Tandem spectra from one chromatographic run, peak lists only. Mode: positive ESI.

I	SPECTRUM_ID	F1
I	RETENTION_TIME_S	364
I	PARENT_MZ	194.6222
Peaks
91.0517,30;
133.0856,34;
166.1209,17;
176.9756,100

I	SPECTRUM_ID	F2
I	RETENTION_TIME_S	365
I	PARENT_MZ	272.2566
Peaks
100.0911,11;
137.1303,3;
217.8966,2;
219.2148,15;
235.2101,8;
252.9624,8;
253.1993,9;
254.2443,11;
254.9426,8;
255.2779,12;
256.1941,15;
256.2174,7;
266.9534,8;
270.3087,11;
272.2550,100

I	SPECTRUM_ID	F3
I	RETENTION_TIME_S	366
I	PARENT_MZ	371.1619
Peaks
119.0873,3;
133.0750,7;
154.9317,9;
157.0825,6;
172.9402,5;
174.9942,7;
190.9559,7;
210.9615,7;
238.2048,6;
240.1665,7;
255.2146,8;
268.2611,9;
307.2079,8;
313.0851,5;
316.9585,6;
347.0046,2;
352.1537,4;
354.1739,5;
367.6626,4;
369.1703,30;
369.4362,5;
371.1620,100

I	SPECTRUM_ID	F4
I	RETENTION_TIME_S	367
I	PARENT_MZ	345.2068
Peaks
83.0917,1;
91.0565,5;
97.0982,5;
107.0683,5;
163.0778,9;
199.0392,5;
201.7585,1;
223.0095,3;
232.0670,3;
309.1914,2;
326.7605,3;
327.2034,18;
327.2743,2;
327.3778,3;
328.0859,1;
328.1991,6;
329.3167,1;
333.8607,5;
343.4235,1;
345.2088,100

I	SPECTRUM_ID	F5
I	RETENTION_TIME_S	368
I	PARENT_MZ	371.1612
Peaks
154.9306,7;
172.9456,9;
175.2178,2;
190.9504,11;
201.1662,5;
208.9635,18;
239.9339,9;
242.9995,10;
245.2394,6;
270.2174,6;
271.2151,8;
277.2196,9;
313.1991,2;
316.8491,6;
317.1616,8;
333.1367,11;
351.1455,6;
363.1064,7;
369.1623,47;
369.2574,5;
369.3014,9;
371.1659,100

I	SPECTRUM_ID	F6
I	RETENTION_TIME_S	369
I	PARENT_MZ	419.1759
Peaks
85.1042,5;
169.0151,5;
179.1031,5;
220.9365,5;
222.9812,9;
223.9734,4;
260.0025,5;
263.2301,5;
277.0233,5;
313.0381,8;
320.1970,4;
334.9313,6;
341.2651,34;
341.3153,4;
383.1597,16;
387.6802,6;
401.1666,16;
402.1920,5;
404.1993,6;
409.2131,5;
417.3050,4;
419.1801,100

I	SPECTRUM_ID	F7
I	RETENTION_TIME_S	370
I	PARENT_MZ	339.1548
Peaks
123.1181,4;
142.9394,24;
273.2516,6;
293.8665,6;
308.9022,8;
312.6949,4;
337.2366,4;
337.2642,8;
337.3227,7;
339.1554,100

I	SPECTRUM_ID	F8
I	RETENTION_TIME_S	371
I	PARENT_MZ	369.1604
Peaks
81.0703,6;
138.9283,6;
171.1178,5;
172.9446,13;
190.9521,15;
208.9643,19;
228.8928,4;
248.9925,4;
269.1743,4;
287.2199,4;
315.1886,4;
330.1893,4;
330.8700,4;
333.1522,3;
334.1664,4;
351.1488,7;
351.1700,7;
353.2763,5;
367.2528,5;
367.2949,4;
367.3183,5;
369.1618,100

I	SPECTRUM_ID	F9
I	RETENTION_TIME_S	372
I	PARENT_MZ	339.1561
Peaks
141.1054,1;
142.9385,26;
179.1765,7;
200.8675,6;
236.1376,7;
247.1978,5;
301.2341,1;
321.0925,5;
337.0996,16;
339.1575,100

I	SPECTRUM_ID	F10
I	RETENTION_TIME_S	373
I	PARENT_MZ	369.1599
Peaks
121.0871,4;
136.9250,5;
154.9284,6;
156.9683,3;
172.9424,4;
174.9715,3;
190.9505,16;
208.9625,3;
221.9217,4;
228.8765,3;
263.2331,3;
271.1869,3;
277.0868,3;
284.2586,4;
284.8592,4;
333.1436,12;
345.2143,9;
349.1784,4;
350.2792,3;
351.1518,15;
364.2801,3;
369.1625,100

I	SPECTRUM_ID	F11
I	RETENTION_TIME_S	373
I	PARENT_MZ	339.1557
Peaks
142.9394,14;
142.9540,8;
222.8741,8;
241.0502,8;
277.2206,9;
309.3793,2;
321.1801,8;
323.2411,7;
337.2298,9;
339.1588,100

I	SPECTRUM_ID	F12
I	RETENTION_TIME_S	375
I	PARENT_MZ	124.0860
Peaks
123.0909,27;
124.0358,48;
124.0863,100;
124.1148,29

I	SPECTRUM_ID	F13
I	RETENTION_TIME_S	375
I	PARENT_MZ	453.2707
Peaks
133.0906,72;
227.2020,93;
234.0638,46;
257.1302,67;
261.1486,60;
275.8849,34;
287.0274,35;
295.1941,40;
316.2610,39;
345.0736,53;
353.0845,46;
369.1668,29;
379.0145,44;
383.1477,35;
424.8541,42;
433.2037,62;
433.2675,39;
434.9924,31;
451.2000,47;
451.2715,30;
451.3475,32;
453.2764,100

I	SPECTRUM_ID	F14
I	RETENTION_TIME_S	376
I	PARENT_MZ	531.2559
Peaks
89.0582,4;
133.0882,4;
134.0889,2;
211.1797,2;
214.2317,2;
221.0699,2;
233.0669,2;
243.1155,2;
255.2291,2;
351.1559,2;
411.3076,5;
420.8442,3;
427.3029,3;
451.3047,2;
451.3693,2;
452.3650,4;
453.9546,2;
457.8251,2;
483.5414,2;
514.4598,2;
528.2432,2;
531.2555,100

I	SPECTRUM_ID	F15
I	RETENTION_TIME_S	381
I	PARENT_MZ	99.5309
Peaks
79.0172,100;
88.0232,63;
96.0122,36;
97.0297,38

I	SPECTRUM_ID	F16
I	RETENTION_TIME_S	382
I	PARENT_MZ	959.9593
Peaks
133.0898,17;
248.1582,14;
309.2812,13;
400.2538,15;
465.9337,13;
533.3389,30;
570.2745,16;
575.2838,15;
592.1875,19;
613.2860,64;
646.1938,16;
673.3273,28;
693.6175,20;
724.6673,31;
730.0403,28;
745.4152,20;
785.1615,23;
796.3862,18;
830.2333,18;
909.5117,25;
920.8650,13;
959.9637,100

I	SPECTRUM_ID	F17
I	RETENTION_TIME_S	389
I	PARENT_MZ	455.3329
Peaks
177.1147,12;
224.2107,8;
245.0721,8;
245.1600,11;
321.1592,8;
321.2037,10;
343.8270,9;
350.1216,10;
387.1723,8;
398.8583,8;
408.3540,9;
411.1689,8;
433.1944,11;
434.1947,13;
435.1729,9;
439.2593,8;
451.1989,8;
453.1726,8;
453.2315,33;
453.2954,13;
453.3676,7;
455.3318,100

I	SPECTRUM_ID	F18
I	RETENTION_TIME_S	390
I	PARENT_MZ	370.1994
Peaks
121.0288,5;
149.0218,100;
149.0662,4;
150.0275,4;
150.0721,4;
167.0337,11;
195.0687,5;
195.9881,3;
196.0715,3;
208.0701,6;
229.0314,4;
232.0765,5;
233.1210,9;
239.0629,4;
268.0959,11;
272.8853,4;
284.8813,4;
293.1590,4;
314.8754,4;
368.3003,8;
368.3875,6;
370.2016,8

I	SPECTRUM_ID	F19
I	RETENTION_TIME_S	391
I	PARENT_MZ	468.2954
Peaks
85.1017,7;
127.1554,10;
133.0869,13;
151.0753,6;
152.1174,7;
163.0525,7;
165.0645,7;
177.1103,9;
207.0566,8;
240.1112,8;
265.1651,8;
276.0960,7;
283.1772,21;
289.1671,8;
299.1743,7;
330.8739,7;
344.2319,8;
385.1908,7;
457.3002,20;
465.2789,19;
465.7860,17;
468.2989,100

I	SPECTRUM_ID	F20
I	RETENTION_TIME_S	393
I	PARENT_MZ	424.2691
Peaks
89.0605,12;
135.0884,10;
177.1118,8;
251.9093,12;
258.9892,13;
259.0764,13;
324.3239,11;
359.2596,6;
362.0502,14;
379.1581,7;
383.1424,7;
385.1811,23;
386.9744,15;
407.1776,11;
410.3424,7;
412.0541,9;
415.1964,12;
415.3428,13;
415.6867,11;
421.7617,17;
422.2744,10;
424.2706,100

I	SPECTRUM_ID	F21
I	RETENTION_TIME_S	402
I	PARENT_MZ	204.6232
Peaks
97.0629,20;
98.9727,20;
109.1042,24;
130.9976,39;
135.1163,32;
137.0057,10;
149.0107,37;
167.0217,100;
178.1305,17;
203.0627,10

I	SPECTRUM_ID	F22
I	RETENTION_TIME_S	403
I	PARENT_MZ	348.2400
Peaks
109.0962,10;
152.9878,24;
159.1140,21;
217.8671,40;
238.2213,50;
262.9164,38;
268.8779,29;
288.8506,15;
290.9598,12;
299.9030,34;
311.1924,17;
312.2609,17;
313.1415,4;
328.2430,29;
328.9130,18;
329.2541,20;
331.2186,4;
336.2164,29;
337.7229,26;
346.2134,29;
346.3680,32;
348.2433,100

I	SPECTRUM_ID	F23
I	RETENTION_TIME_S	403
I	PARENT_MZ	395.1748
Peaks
113.0584,19;
195.1272,26;
221.0736,18;
233.0626,31;
251.1685,18;
252.1700,18;
271.1939,56;
289.2048,12;
308.9001,23;
315.2177,59;
329.2065,23;
333.2261,20;
335.2560,23;
337.3054,20;
348.3233,26;
351.2324,19;
365.0307,18;
367.2184,29;
377.1847,21;
378.3326,32;
393.2741,22;
395.1762,100

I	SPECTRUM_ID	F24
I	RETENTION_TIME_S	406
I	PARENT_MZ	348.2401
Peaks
111.0770,4;
112.0281,14;
121.1011,10;
124.1155,5;
135.1153,5;
136.1151,4;
149.0138,9;
197.0657,5;
219.2090,8;
223.0482,7;
224.0527,5;
237.2179,15;
255.2276,5;
255.2435,5;
293.1734,11;
308.0735,5;
311.1863,49;
311.2560,5;
312.2612,7;
329.1975,18;
329.2661,6;
348.2414,100

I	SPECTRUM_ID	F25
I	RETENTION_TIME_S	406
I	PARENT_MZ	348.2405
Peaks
97.0985,31;
115.1010,21;
121.1022,31;
122.1068,39;
123.1165,34;
130.9995,27;
149.0095,20;
157.1201,19;
221.1257,21;
223.0467,46;
237.2125,34;
255.2327,35;
271.2404,22;
289.2200,21;
293.1774,45;
311.1914,100;
311.2611,29;
312.1914,55;
329.1960,66;
329.2714,22;
330.2086,21;
348.2448,91

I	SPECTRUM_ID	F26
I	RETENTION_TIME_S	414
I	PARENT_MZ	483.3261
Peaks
89.0626,2;
133.0850,3;
164.9854,2;
205.0639,2;
220.0354,2;
222.1441,2;
283.1391,2;
283.1743,33;
284.1756,2;
297.2119,3;
311.2510,2;
359.2493,2;
393.8413,2;
427.2101,5;
435.1106,2;
439.2095,3;
459.1762,4;
465.3744,9;
466.3854,2;
481.3060,2;
481.3866,2;
483.3285,100

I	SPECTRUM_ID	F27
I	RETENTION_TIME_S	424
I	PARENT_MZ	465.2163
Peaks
113.0565,14;
253.1785,10;
263.1114,10;
269.1783,15;
289.2068,15;
297.0876,16;
315.2178,13;
333.2271,21;
342.2337,10;
359.2470,24;
367.2336,10;
369.2993,63;
371.2949,10;
383.3100,12;
384.3209,20;
403.2726,79;
420.9929,9;
421.2702,13;
448.2125,9;
449.2573,31;
463.3134,22;
465.2149,100

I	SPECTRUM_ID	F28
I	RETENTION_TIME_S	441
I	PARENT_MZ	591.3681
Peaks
147.1010,6;
217.0452,5;
269.2505,6;
283.1812,6;
283.2602,37;
285.2730,7;
308.2573,6;
309.2805,5;
328.1984,6;
340.6703,6;
397.2715,7;
405.1396,5;
427.1454,5;
484.8045,5;
571.3127,5;
572.4261,6;
577.4305,5;
580.3860,5;
588.3615,5;
589.0859,5;
589.4290,16;
591.3666,100

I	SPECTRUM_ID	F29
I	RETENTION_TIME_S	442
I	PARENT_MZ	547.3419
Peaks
89.0626,6;
97.1043,6;
109.1001,5;
119.0843,9;
159.1226,5;
239.2407,5;
262.1237,5;
263.1272,7;
283.2596,45;
284.2664,16;
309.2729,7;
370.2874,7;
381.0206,5;
399.2597,5;
463.2411,6;
504.3155,6;
513.3340,6;
536.3666,6;
536.8534,5;
544.8648,13;
545.4058,12;
547.3487,100

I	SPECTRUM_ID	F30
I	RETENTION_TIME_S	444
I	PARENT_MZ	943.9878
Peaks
132.9838,9;
155.1003,10;
309.2701,7;
327.2086,6;
340.3282,5;
455.3247,7;
466.2621,8;
471.0064,11;
488.7288,7;
573.3018,7;
588.1190,7;
589.0432,8;
612.3837,6;
651.1638,6;
781.0074,5;
888.6159,5;
920.2004,9;
939.6038,9;
940.6330,11;
940.8748,6;
941.6022,7;
943.9874,100

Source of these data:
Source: Homo sapiens
Acquired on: maXis
Preparation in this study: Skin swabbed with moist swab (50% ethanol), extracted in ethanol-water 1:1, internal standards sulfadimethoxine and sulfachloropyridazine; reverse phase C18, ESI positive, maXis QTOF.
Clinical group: healthy
Method: C18 reverse phase, ESI positive, maXis
Material: facial skin swab
Extract: ethanol-water 1:1
Study: Shiseido skin samples
MassIVE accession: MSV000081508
